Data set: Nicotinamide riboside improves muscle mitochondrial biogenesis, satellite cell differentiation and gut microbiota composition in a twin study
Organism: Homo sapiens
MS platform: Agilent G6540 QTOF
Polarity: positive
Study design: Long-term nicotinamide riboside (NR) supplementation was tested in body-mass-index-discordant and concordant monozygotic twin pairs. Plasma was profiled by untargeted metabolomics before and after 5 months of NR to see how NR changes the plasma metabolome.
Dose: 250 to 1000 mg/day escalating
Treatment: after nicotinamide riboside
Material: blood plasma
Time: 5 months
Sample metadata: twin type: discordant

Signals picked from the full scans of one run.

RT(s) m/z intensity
640 199.130 6.5e2
640 133.085 5.5e2
640 117.090 5.3e2
641 152.118 1.3e3
641 152.100 5.3e2
641 236.150 5.2e2
641 366.374 5.0e2
641 694.496 4.0e2
642 394.166 1.3e3
642 707.490 6.3e2
642 277.197 5.0e2
642 195.185 4.5e2
642 179.128 7.7e2
642 209.100 4.3e2
643 600.467 4.4e2
643 728.605 3.9e2
643 132.076 3.8e2
643 177.958 5.0e2
643 714.589 4.9e2
644 522.596 6.0e2
644 240.180 6.0e2
644 698.593 5.2e2
644 193.929 4.1e2
645 174.954 4.6e2
645 756.639 4.5e2
645 780.640 4.2e2
645 172.956 6.7e2
645 235.000 6.7e2
646 89.060 6.9e2
646 593.600 5.4e2
646 235.131 3.7e2
647 214.178 4.2e2
648 812.694 3.9e2
648 684.600 4.5e2
650 336.320 7.6e2
650 235.091 3.9e2
650 378.323 6.1e2
650 683.598 5.3e2
651 145.076 6.1e2
651 223.988 4.1e2
651 808.737 4.0e2
651 782.725 4.9e2
652 796.734 5.2e2
653 700.627 7.9e2
653 469.394 7.7e2
653 363.312 5.7e2
653 211.088 5.3e2
653 295.215 4.9e2
653 484.403 4.2e2
654 848.771 4.6e2
654 148.111 4.2e2
654 822.750 4.1e2
654 676.677 4.1e2
655 391.343 6.4e2
655 111.055 5.5e2
655 902.820 4.5e2
656 337.323 5.6e2
656 385.350 4.2e2
656 147.055 4.0e2
656 123.055 4.8e2
656 876.804 4.5e2
656 199.129 4.0e2
657 285.300 7.5e2
657 114.055 4.6e2
657 924.011 3.9e2
657 145.076 5.7e2
658 192.137 8.3e2
658 123.092 5.9e2
658 211.086 5.3e2
658 484.397 4.2e2
658 422.349 4.0e2
658 672.526 3.8e2
659 193.142 5.8e2
659 279.160 5.8e2
659 300.200 4.7e2
659 196.128 3.9e2
659 352.321 4.4e2
660 351.331 6.8e2
661 211.090 4.6e2
661 239.082 1.1e3
661 325.202 8.4e2
661 381.338 7.0e2
661 313.328 6.5e2
661 319.285 6.3e2
661 223.988 4.7e2
661 272.258 4.5e2
661 294.206 4.2e2
662 229.199 1.1e3
662 410.346 4.5e2
662 604.384 1.5e3
662 658.510 1.3e3
662 358.094 9.7e2
662 372.346 6.3e2
663 227.173 1.1e3
663 484.407 4.4e2
664 262.252 5.0e2
664 392.341 3.9e2
664 352.314 4.7e2
664 542.422 4.1e2
665 337.326 9.3e2
665 123.092 8.9e2
665 659.510 5.1e2
665 306.278 4.7e2
665 131.081 3.9e2
666 358.094 9.3e2
666 251.153 6.8e2
666 227.137 4.1e2
666 133.084 3.9e2
667 365.345 5.6e2
667 665.465 5.5e2
667 410.351 4.7e2
667 364.307 6.8e2
667 760.579 5.7e2
667 300.203 5.6e2
667 711.209 4.1e2
667 181.168 3.8e2
668 429.341 6.0e2
668 367.374 4.1e2
668 676.682 4.8e2
668 235.132 4.3e2
668 716.548 4.2e2
668 211.169 3.8e2
669 214.180 8.9e2
669 422.348 5.2e2
669 153.139 4.5e2
669 369.348 4.3e2
669 243.134 3.8e2
670 334.309 6.6e2
670 806.561 4.5e2
670 280.261 4.0e2
670 309.297 8.4e2
670 283.176 4.8e2
671 351.327 8.5e2
671 243.206 8.4e2
671 136.050 8.2e2
671 152.118 6.5e2
671 89.060 6.1e2
671 760.580 5.2e2
671 255.207 4.7e2
671 498.420 4.4e2
671 157.133 4.2e2
672 352.321 7.7e2
672 125.070 4.8e2
672 428.337 1.8e3
672 325.199 6.0e2
672 213.121 4.7e2
672 426.343 3.8e2
673 498.397 5.2e2
673 251.156 6.2e2
673 149.070 4.7e2
673 383.399 4.1e2
674 92.933 5.6e2
674 133.082 4.1e2
674 147.057 3.8e2
675 262.254 6.6e2
675 213.140 6.1e2
675 290.284 5.5e2
675 196.126 4.6e2
675 266.223 4.3e2
675 542.427 4.1e2
675 408.331 6.9e2
675 347.318 6.4e2
675 176.143 5.7e2
675 341.352 5.2e2
675 708.508 4.8e2
676 168.125 8.2e2
676 454.371 6.7e2
676 206.190 6.2e2
676 396.358 4.3e2
676 110.060 3.9e2
676 223.216 5.1e2
676 806.569 4.2e2
676 181.170 4.2e2
676 172.098 4.1e2
676 218.077 4.0e2
677 230.176 7.6e2
677 200.201 4.5e2
677 732.548 4.2e2
678 322.282 6.4e2
678 759.573 5.6e2
678 172.169 5.3e2
678 211.088 4.1e2
678 354.339 4.0e2
678 172.134 3.8e2
678 195.149 1.1e3
678 226.122 7.4e2
678 213.197 5.4e2
678 323.291 4.2e2
678 396.363 4.0e2
679 123.097 1.7e3
679 440.383 4.7e2
679 381.337 7.6e2
679 256.264 5.8e2
679 372.347 5.7e2
679 547.399 5.7e2
679 347.315 5.5e2
679 211.170 4.2e2
680 351.330 9.4e2
680 337.329 6.8e2
680 364.308 6.1e2
680 216.195 5.9e2
680 294.254 5.2e2
680 143.154 3.7e2
681 203.064 1.1e3
681 392.284 5.3e2
681 251.153 4.9e2
681 107.070 3.7e2
681 782.571 4.7e2
681 313.328 4.6e2
681 225.194 4.5e2
681 327.201 3.8e2
681 716.546 3.7e2
683 149.072 5.7e2
683 629.501 5.0e2
683 239.148 1.1e3
683 168.123 9.1e2
683 462.321 5.5e2
683 209.163 5.2e2
683 466.374 4.8e2
683 746.562 4.4e2
683 340.286 4.3e2
684 234.222 9.9e2
684 240.198 6.9e2
684 758.569 5.9e2
684 344.227 5.7e2
684 378.324 1.1e3
684 366.373 1.0e3
684 181.170 5.9e2
684 410.344 5.7e2
684 442.336 4.5e2
685 245.194 6.2e2
685 280.238 5.2e2
685 116.070 4.7e2
686 227.173 1.9e3
686 234.096 6.2e2
686 256.264 6.2e2
686 171.150 5.1e2
686 392.286 4.3e2
686 228.158 4.2e2
686 96.044 3.9e2
686 193.142 9.2e2
686 243.207 7.6e2
686 601.471 6.0e2
686 356.078 5.1e2
686 234.099 5.1e2
686 169.130 4.3e2
686 144.138 4.1e2
687 672.526 6.7e2
687 129.101 6.2e2
687 256.178 5.4e2
687 200.165 5.0e2
687 251.156 8.5e2
687 440.382 6.5e2
687 111.055 6.4e2
688 150.075 5.1e2
688 786.202 4.2e2
688 382.337 4.2e2
688 197.127 3.9e2
689 195.185 8.3e2
689 406.203 5.2e2
689 311.184 4.1e2
690 538.539 7.6e2
690 124.039 6.0e2
690 410.346 5.6e2
690 645.494 4.6e2
690 356.315 3.9e2
690 211.172 3.7e2
690 169.087 5.7e2
690 153.137 4.7e2
690 133.105 3.9e2
691 363.311 1.1e3
691 107.071 5.2e2
691 197.154 4.7e2
691 708.509 4.1e2
692 214.181 8.7e2
692 394.318 5.5e2
692 528.433 5.5e2
692 383.398 4.3e2
692 659.518 3.8e2
692 209.163 7.6e2
692 138.102 7.3e2
692 369.347 5.5e2
692 234.095 4.4e2
692 379.328 3.8e2
693 300.202 5.8e2
693 279.156 5.2e2
693 300.226 4.1e2
694 283.176 8.0e2
694 213.142 7.0e2
694 196.152 4.6e2
694 121.089 4.2e2
694 924.016 3.8e2
694 206.191 6.7e2
694 230.174 5.6e2
694 223.989 4.7e2
695 139.050 9.9e2
695 114.091 9.1e2
695 147.055 4.1e2
695 155.112 3.8e2
695 228.132 3.7e2
695 224.129 7.5e2
695 266.220 7.2e2
695 133.081 6.2e2
695 352.324 5.3e2
695 484.398 4.5e2
695 172.133 4.3e2
695 255.206 3.9e2
696 454.375 6.2e2
696 396.358 6.0e2
696 498.399 4.8e2
697 199.180 5.4e2
697 429.344 7.3e2
697 585.476 6.8e2
698 112.039 7.0e2
698 349.293 6.4e2
698 440.380 5.5e2
698 227.211 4.7e2
698 484.409 4.1e2
698 406.202 4.0e2
698 325.202 7.4e2
698 422.347 7.0e2
698 566.570 5.6e2
698 182.138 4.8e2
698 144.138 4.6e2
698 711.209 4.2e2
699 111.055 7.2e2
699 169.131 4.6e2
699 223.987 4.3e2
700 227.174 2.0e3
700 226.179 1.8e3
700 243.135 9.0e2
700 378.324 8.9e2
700 245.193 8.7e2
700 508.543 5.0e2
700 152.100 4.2e2
700 228.229 4.0e2
700 227.155 1.0e3
700 213.145 8.1e2
700 392.288 6.0e2
700 279.162 5.9e2
700 138.095 3.8e2
701 378.328 8.3e2
701 365.344 7.3e2
701 294.250 4.3e2
701 289.293 7.4e2
701 364.307 7.1e2
701 300.289 4.1e2
702 243.207 8.2e2
702 230.175 6.4e2
702 325.205 5.8e2
702 74.097 5.5e2
702 171.150 5.3e2
703 138.101 6.6e2
703 211.087 5.9e2
703 255.207 4.6e2
703 645.496 4.3e2
703 394.165 7.1e2
703 135.055 5.6e2
703 240.197 5.1e2
703 214.179 5.1e2
703 235.132 4.2e2
703 318.025 4.1e2
704 239.150 1.1e3
704 243.132 8.8e2
704 131.082 6.8e2
704 396.349 5.9e2
704 323.287 5.1e2
704 410.350 4.4e2
704 185.126 4.3e2
704 341.131 4.2e2
704 272.259 4.2e2
705 234.097 8.0e2
705 164.143 7.2e2
705 114.056 7.1e2
705 153.138 5.5e2
705 454.377 5.1e2
705 298.047 4.8e2
705 122.055 1.2e3
705 277.199 8.8e2
705 206.190 6.7e2
705 209.162 6.0e2
705 280.239 4.9e2
705 167.118 4.3e2
706 688.519 6.2e2
706 306.278 4.9e2
706 145.076 4.8e2
706 185.163 4.8e2
706 213.140 4.7e2
706 171.147 4.7e2
706 133.077 4.4e2
706 616.484 4.0e2
706 497.424 1.3e3
706 337.326 8.3e2
706 242.222 8.2e2
706 318.315 5.5e2
706 172.133 4.9e2
706 356.076 3.9e2
707 300.206 6.1e2
707 149.024 5.4e2
707 372.346 5.2e2
